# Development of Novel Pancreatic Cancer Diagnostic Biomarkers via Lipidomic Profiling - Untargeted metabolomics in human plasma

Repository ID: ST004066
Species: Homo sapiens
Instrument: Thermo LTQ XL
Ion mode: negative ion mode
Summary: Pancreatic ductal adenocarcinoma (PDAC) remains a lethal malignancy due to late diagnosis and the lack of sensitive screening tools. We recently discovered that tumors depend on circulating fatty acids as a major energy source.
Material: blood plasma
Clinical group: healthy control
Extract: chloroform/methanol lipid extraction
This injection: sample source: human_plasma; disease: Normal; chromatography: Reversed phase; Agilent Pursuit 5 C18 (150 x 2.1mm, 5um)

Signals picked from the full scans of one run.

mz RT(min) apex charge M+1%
91.0 0.27 1.4e6 - -
205.0 0.32 4.8e4 - -
91.0 0.36 1.5e6 - -
232.9 0.44 9.1e4 - -
205.0 0.57 5.6e4 - -
91.0 0.89 6.0e5 - -
160.9 1.02 6.4e5 - -
162.8 1.02 6.3e5 - -
150.9 1.03 1.3e6 - -
152.9 1.03 1.3e6 - -
268.8 1.03 8.7e5 - -
210.8 1.03 7.6e5 - -
208.8 1.03 5.4e5 - -
266.8 1.03 5.1e5 - -
215.0 1.04 4.4e6 - -
94.9 1.04 1.5e6 - -
217.0 1.04 1.4e6 - -
270.8 1.04 5.3e5 - -
167.0 1.04 3.9e5 - -
81.0 1.04 3.8e5 - -
96.9 1.07 2.9e5 - -
92.9 1.09 1.4e6 - -
218.9 1.10 3.0e5 - -
220.9 1.11 2.9e5 - -
199.0 1.12 3.6e5 - -
91.0 1.13 1.1e6 - -
228.9 1.13 3.3e5 - -
118.9 1.13 2.7e5 - -
103.0 1.14 2.3e6 - -
105.0 1.14 8.0e5 - -
170.9 1.14 4.2e5 - -
179.1 1.18 1.8e6 - -
225.1 1.18 1.6e6 - -
209.1 1.18 9.0e5 - -
181.0 1.18 5.2e5 - -
238.9 1.18 4.7e5 - -
113.0 1.19 3.2e6 - -
129.0 1.19 3.2e5 - -
269.1 1.20 7.6e5 - -
157.0 1.21 8.2e5 - -
249.0 1.21 3.9e5 - -
89.0 1.26 1.3e6 - -
147.0 1.26 6.7e5 - -
103.0 1.26 4.5e5 - -
464.3 1.26 2.6e5 - -
201.0 1.26 2.3e5 - -
167.0 1.30 6.5e5 - -
94.9 1.31 6.9e5 - -
92.9 1.31 6.3e5 - -
150.9 1.31 3.5e5 - -
152.9 1.31 3.1e5 - -
108.9 1.31 2.1e5 - -
210.8 1.31 2.0e5 - -
367.2 1.34 4.9e5 - -
129.1 1.35 8.2e5 - -
369.2 1.42 2.0e5 - -
160.8 1.43 8.1e5 - -
162.8 1.44 7.5e5 - -
195.8 1.44 4.7e5 - -
164.8 1.44 2.7e5 - -
154.9 1.44 1.4e5 - -
397.2 1.45 1.5e5 - -
197.8 1.47 6.0e5 - -
199.8 1.47 3.0e5 - -
410.2 1.67 4.0e6 1 22
91.0 1.67 1.5e6 - -
412.2 1.67 1.3e6 1 21
420.2 1.71 3.8e6 - -
374.2 1.72 4.7e5 - -
421.3 1.74 8.7e5 - -
239.1 1.75 4.6e5 - -
150.9 1.85 1.9e5 - -
154.9 1.93 1.2e5 - -
271.8 1.93 1.0e5 - -
164.9 1.95 1.7e5 - -
329.2 2.00 3.6e5 - -
351.1 2.01 1.4e5 - -
294.2 2.02 1.9e5 - -
191.1 2.04 3.7e5 - -
293.2 2.05 1.0e6 - -
154.9 2.06 9.8e4 - -
257.8 2.13 2.5e5 - -
255.8 2.13 2.2e5 - -
91.0 2.18 9.8e5 - -
219.8 2.18 1.8e5 - -
221.8 2.18 1.2e5 - -
213.0 2.22 2.3e5 - -
105.0 2.22 1.9e5 - -
164.9 2.22 1.8e5 - -
129.1 2.24 7.1e4 - -
169.0 2.26 1.0e5 - -
97.0 2.29 7.8e4 - -
232.9 2.33 7.4e4 - -
166.9 2.38 5.0e4 - -
213.1 2.44 1.4e5 - -
311.2 2.44 5.2e4 - -
267.1 2.45 1.0e5 - -
265.1 2.63 1.3e5 - -
297.2 2.64 2.2e5 - -
233.2 2.68 2.6e5 - -
277.1 2.75 1.0e5 - -
175.0 2.76 2.3e5 - -
238.9 2.76 8.9e4 - -
242.9 2.76 8.3e4 - -
215.2 2.78 1.6e5 - -
239.2 2.82 1.6e5 - -
181.0 2.88 1.7e5 - -
321.2 2.89 5.9e4 - -
113.0 2.91 1.1e6 - -
249.0 2.91 1.1e5 - -
159.0 2.91 6.5e4 - -
311.2 2.92 7.5e5 1 18
173.1 2.97 7.5e4 - -
421.2 2.98 1.3e5 - -
315.3 3.04 9.5e4 - -
391.3 3.09 5.4e6 1 25
427.3 3.09 1.3e6 1 24
429.3 3.09 3.8e5 1 23
454.3 3.09 1.3e5 - -
459.3 3.12 3.0e5 - -
449.3 3.12 2.1e5 - -
91.0 3.13 4.4e5 - -
325.2 3.19 9.0e5 1 19
241.2 3.19 3.3e5 - -
105.0 3.19 9.8e4 - -
293.2 3.19 8.8e4 - -
250.1 3.22 7.0e5 1 15
475.3 3.22 1.1e5 - -
164.9 3.25 4.9e4 - -
238.9 3.30 7.1e4 - -
323.2 3.34 4.4e5 - -
313.1 3.34 2.7e5 - -
277.2 3.34 1.2e5 - -
315.1 3.34 9.5e4 - -
297.2 3.35 2.0e5 - -
249.0 3.35 1.2e5 - -
267.2 3.35 1.1e5 - -
339.2 3.40 8.9e5 1 18
407.2 3.40 6.4e4 - -
243.2 3.47 2.0e5 - -
388.3 3.47 5.3e4 - -
257.2 3.50 1.0e5 - -
449.3 3.50 7.3e4 - -
512.3 3.53 3.1e5 1 25
201.1 3.53 5.9e4 - -
586.3 3.54 2.4e5 1 31
562.3 3.58 1.2e5 - -
498.3 3.58 1.0e5 - -
317.2 3.62 8.1e4 - -
293.2 3.63 7.7e4 - -
528.3 3.65 1.2e5 - -
378.2 3.66 1.3e5 - -
538.3 3.68 9.7e5 1 27
473.3 3.68 7.4e5 1 30
269.2 3.68 1.8e5 - -
450.3 3.69 8.7e4 - -
249.1 3.74 1.6e5 - -
299.3 3.77 1.6e5 - -
173.1 3.77 1.2e5 - -
612.3 3.78 3.2e5 1 34
524.3 3.80 4.9e5 1 28
588.3 3.80 3.4e5 1 29
500.3 3.83 2.2e5 - -
295.2 3.84 1.6e5 - -
564.3 3.85 1.3e6 1 31
285.2 3.85 1.2e5 - -
554.3 3.85 9.7e4 - -
476.3 3.86 4.5e5 1 24
379.2 3.93 4.1e5 - -
333.2 3.93 1.1e5 - -
608.3 3.93 8.1e4 - -
542.3 3.93 5.9e4 - -
369.2 3.94 9.8e4 - -
187.1 3.94 6.9e4 - -
452.3 3.94 5.9e4 - -
345.2 3.96 1.2e5 - -
181.0 3.96 7.8e4 - -
295.2 3.98 5.2e4 - -
590.3 3.99 1.4e5 - -
271.2 4.00 1.5e5 - -
566.3 4.00 1.1e5 - -
530.3 4.01 1.3e5 - -
532.3 4.01 4.5e4 - -
540.3 4.04 3.2e6 1 28
452.3 4.06 2.1e5 1 22
480.3 4.06 4.5e4 - -
339.2 4.10 1.0e6 1 26
297.2 4.13 3.1e5 1 20
566.3 4.15 1.3e6 1 28
478.3 4.15 1.9e5 - -
556.3 4.16 9.1e4 - -
187.1 4.16 5.5e4 - -
301.2 4.17 6.3e5 1 21
271.2 4.20 1.5e6 1 17
334.3 4.21 1.3e5 - -
277.2 4.22 1.5e5 - -
257.2 4.24 4.4e4 - -
524.3 4.26 9.9e4 - -
436.3 4.26 7.2e4 - -
229.2 4.27 4.5e4 - -
113.0 4.30 9.6e5 - -
297.2 4.30 1.9e5 - -
360.3 4.30 1.8e5 - -
103.0 4.30 1.2e5 - -
554.3 4.30 6.7e4 - -
169.0 4.30 5.4e4 - -
316.9 4.31 8.1e4 - -
175.0 4.31 7.3e4 - -
181.0 4.32 2.1e5 - -
249.0 4.32 2.0e5 - -
465.3 4.32 1.6e5 - -
253.2 4.33 1.6e5 - -
355.3 4.33 7.1e4 - -
327.2 4.37 4.6e6 1 25
363.2 4.37 1.8e6 1 24
365.2 4.37 5.8e5 1 24
395.2 4.37 3.4e5 1 22
283.2 4.37 2.7e5 - -
655.5 4.37 1.1e5 - -
659.5 4.42 1.7e5 - -
479.4 4.42 1.3e5 - -
735.6 4.42 7.8e4 - -
303.2 4.43 5.7e5 1 24
285.2 4.43 8.8e4 - -
339.2 4.45 9.3e4 - -
349.3 4.46 1.5e6 1 19
351.3 4.46 4.8e5 - -
249.0 4.46 1.6e5 - -
359.3 4.48 5.1e5 - -
391.3 4.48 2.2e5 - -
341.3 4.48 2.6e5 - -
396.2 4.48 2.4e5 - -
279.2 4.49 1.2e6 1 19
299.3 4.49 4.1e5 - -
313.3 4.49 2.5e5 - -
325.2 4.49 1.5e5 - -
355.3 4.50 1.9e5 - -
363.2 4.51 1.5e5 - -
329.2 4.52 7.1e5 1 21
342.2 4.52 9.3e4 - -
480.3 4.53 3.7e5 - -
568.4 4.54 1.4e6 1 29
734.4 4.54 7.7e4 - -
558.3 4.55 8.7e4 - -
169.0 4.57 6.2e4 - -
493.4 4.58 6.9e4 - -
201.1 4.58 5.4e4 - -
465.3 4.60 6.3e5 1 30
91.0 4.60 9.7e4 - -
213.0 4.60 8.7e4 - -
505.3 4.60 7.8e4 - -
187.1 4.60 6.9e4 - -
229.2 4.60 6.4e4 - -
173.1 4.61 1.2e5 - -
243.2 4.61 4.5e4 - -
479.3 4.67 1.2e5 - -
103.0 4.68 8.4e4 - -
299.3 4.71 3.9e5 - -
297.2 4.72 1.6e5 - -
255.2 4.74 8.6e5 - -
327.3 4.74 5.5e5 - -
305.2 4.74 3.1e5 - -
301.2 4.74 2.0e5 - -
355.3 4.75 3.2e5 - -
313.3 4.75 1.6e5 - -
325.3 4.75 1.5e5 - -
316.9 4.75 1.3e5 - -
353.3 4.75 1.1e5 - -
381.3 4.75 1.0e5 - -
339.3 4.75 9.8e4 - -
367.3 4.75 9.5e4 - -
331.3 4.81 4.2e5 - -
281.2 4.82 3.4e6 1 18
493.3 4.82 3.2e5 - -
327.3 4.83 6.1e5 - -
181.0 4.83 3.4e5 - -
341.3 4.83 3.3e5 - -
507.3 4.83 3.1e5 - -
369.3 4.83 2.6e5 - -
563.5 4.83 1.9e5 - -
383.4 4.83 1.5e5 - -
113.0 4.84 1.5e6 - -
297.2 4.84 2.8e5 - -
249.0 4.86 3.3e5 - -
334.3 4.87 1.3e5 - -
393.3 4.88 1.7e5 - -
201.1 4.91 5.3e4 - -
229.2 4.91 5.2e4 - -
173.1 4.92 9.7e4 - -
187.1 4.92 5.7e4 - -
377.3 4.96 2.2e6 1 22
379.3 4.96 6.8e5 1 20
387.3 4.96 4.0e5 1 21
404.3 4.97 3.4e5 1 25
346.2 4.99 5.7e5 1 17
564.3 4.99 4.9e5 1 35
807.5 5.02 6.3e4 - -
187.1 5.02 5.1e4 - -
91.0 5.06 6.7e4 - -
857.5 5.07 9.8e4 1 53
419.3 5.07 4.3e4 - -
250.1 5.08 3.8e4 - -
165.0 5.10 4.7e4 - -
833.5 5.12 8.4e4 - -
187.1 5.12 5.8e4 - -
465.3 5.13 5.4e4 - -
648.4 5.14 5.5e4 - -
201.1 5.16 4.8e4 - -
257.2 5.18 4.4e4 - -
271.2 5.18 4.1e4 - -
243.2 5.18 4.0e4 - -
215.2 5.18 3.3e4 - -
229.2 5.19 5.2e4 - -
243.2 5.20 4.1e4 - -
293.2 5.21 4.5e4 - -
527.3 5.24 6.8e4 - -
319.2 5.27 9.1e4 - -
113.0 5.28 8.3e5 - -
283.3 5.28 3.8e5 1 19
181.0 5.28 1.8e5 - -
383.4 5.28 1.6e5 - -
397.4 5.28 1.4e5 - -
411.4 5.28 1.1e5 - -
329.3 5.28 8.9e4 - -
341.3 5.28 8.2e4 - -
395.4 5.28 5.0e4 - -
249.0 5.29 1.3e5 - -
370.3 5.30 1.3e5 - -
367.2 5.31 1.3e5 - -
327.3 5.31 6.8e4 - -
381.3 5.31 5.7e4 - -
372.3 5.33 2.9e5 - -
353.3 5.33 1.7e5 - -
309.3 5.33 9.1e4 - -
374.3 5.33 8.6e4 - -
313.3 5.33 5.6e4 - -
139.0 5.34 1.0e5 - -
344.0 5.34 6.4e4 - -
299.3 5.34 6.1e4 - -
243.2 5.34 5.2e4 - -
187.1 5.35 5.9e4 - -
165.0 5.37 7.0e4 - -
835.5 5.40 1.2e5 1 47
391.3 5.40 5.2e4 - -
909.5 5.40 4.8e4 - -
419.3 5.43 6.8e4 - -
433.3 5.43 6.4e4 - -
461.4 5.43 3.6e4 - -
405.3 5.44 1.0e5 - -
447.4 5.44 6.1e4 - -
885.5 5.45 2.3e5 1 55
115.1 5.45 4.9e4 - -
145.7 5.45 4.0e4 - -
169.0 5.52 7.7e4 - -
91.0 5.52 5.5e4 - -
201.1 5.52 4.1e4 - -
861.5 5.53 9.0e4 1 53
173.1 5.56 7.5e4 - -
115.1 5.60 3.5e4 - -
117.0 5.64 3.4e4 - -
229.2 5.66 4.5e4 - -
887.6 5.67 3.9e4 - -
91.0 5.70 5.7e4 - -
257.2 5.73 4.6e4 - -
425.4 5.73 3.9e4 - -
229.2 5.74 5.3e4 - -
355.3 5.74 4.3e4 - -
243.2 5.74 3.8e4 - -
293.2 5.75 4.7e4 - -
299.3 5.75 4.3e4 - -
285.2 5.75 4.3e4 - -
215.2 5.75 4.0e4 - -
271.2 5.75 3.8e4 - -
381.3 5.79 4.2e4 - -
131.0 5.84 3.0e4 - -
243.2 5.86 4.5e4 - -
113.0 5.91 5.5e5 - -
181.0 5.91 1.0e5 - -
103.0 5.91 7.1e4 - -
130.0 5.91 4.1e4 - -
746.6 5.91 3.0e4 - -
316.9 5.92 3.0e4 - -
249.0 5.93 8.3e4 - -
729.6 5.93 4.2e4 - -
201.1 5.94 5.2e4 - -
699.6 5.94 4.5e4 - -
719.5 6.03 1.7e5 1 38
131.1 6.05 2.9e4 - -
643.6 6.06 6.0e4 - -
173.1 6.07 1.2e5 - -
653.6 6.07 8.0e4 1 39
187.1 6.07 6.0e4 - -
145.1 6.07 4.6e4 - -
159.1 6.07 4.4e4 - -
745.5 6.13 2.0e5 1 43
735.5 6.13 1.9e4 - -
554.5 6.18 2.7e4 - -
299.3 6.24 1.9e4 - -
187.1 6.25 5.7e4 - -
249.0 6.25 3.9e4 - -
